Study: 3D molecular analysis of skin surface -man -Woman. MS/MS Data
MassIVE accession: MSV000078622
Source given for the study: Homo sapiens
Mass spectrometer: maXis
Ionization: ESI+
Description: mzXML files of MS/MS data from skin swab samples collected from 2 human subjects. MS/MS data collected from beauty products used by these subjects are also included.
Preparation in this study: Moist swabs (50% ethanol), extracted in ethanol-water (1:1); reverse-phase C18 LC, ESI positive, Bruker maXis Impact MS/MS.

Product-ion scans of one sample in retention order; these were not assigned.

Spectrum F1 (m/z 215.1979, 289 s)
213.075 6332
202.113 6332
195.097 8168
189.187 5834
177.156 5165
160.130 5668
125.986 9999
113.959 1999
105.047 6166

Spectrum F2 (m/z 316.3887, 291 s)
310.125 2798
298.263 2678
298.160 3034
280.262 9999
279.180 2678
266.965 3034
263.243 2917
251.257 2856
184.884 2917
94.060 2917

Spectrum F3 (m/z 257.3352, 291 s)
255.224 6786
255.167 5893
235.105 9999
226.008 8930
219.018 7143
214.979 6606
195.089 8212
186.982 5000
106.057 9643
105.055 5356

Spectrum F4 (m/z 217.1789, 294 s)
215.061 9421
212.205 9806
201.110 8079
179.820 7886
174.991 6156
145.050 8272
144.880 8465
123.009 9999

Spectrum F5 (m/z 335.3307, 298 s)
333.199 9999
319.224 3462
301.108 4230
289.074 6153
278.017 5897
244.882 3846
231.173 3974
188.017 7180
176.063 7436
121.061 5641

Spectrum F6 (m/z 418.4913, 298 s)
416.333 9999
374.200 7187
355.956 7033
309.195 9067
301.291 7033
245.134 6563
210.885 6875
160.122 6875
141.991 8127
135.111 6875

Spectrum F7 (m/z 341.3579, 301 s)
339.117 3056
321.154 4353
312.122 3425
306.279 3425
275.238 3239
263.204 4074
246.932 3239
241.104 5185
240.229 9999
226.954 3518

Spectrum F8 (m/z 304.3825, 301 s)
304.381 3110
302.768 4665
302.260 9999
302.177 7553
268.088 9555
245.079 7778
245.004 6889
238.943 8666
137.964 4887

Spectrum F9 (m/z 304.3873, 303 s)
302.275 5153
287.283 4646
286.272 9999
269.246 5153
268.255 4445
257.266 5050
239.005 5050
226.256 4445
205.134 4345
98.970 5657

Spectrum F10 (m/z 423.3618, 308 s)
421.266 5833
411.830 6109
407.729 9999
403.082 7080
376.730 8052
348.053 7360
343.108 5833
337.291 5971
337.221 6943
171.132 5971

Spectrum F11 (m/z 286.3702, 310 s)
284.183 2614
268.262 9999
262.833 3537
257.244 3000
225.156 2922
217.199 1692
210.989 4077
185.152 3230
173.085 1384
110.971 2614

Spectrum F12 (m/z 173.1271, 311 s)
159.097 9109
132.000 4000
130.020 9779
130.002 7779
118.005 1333
113.064 9999
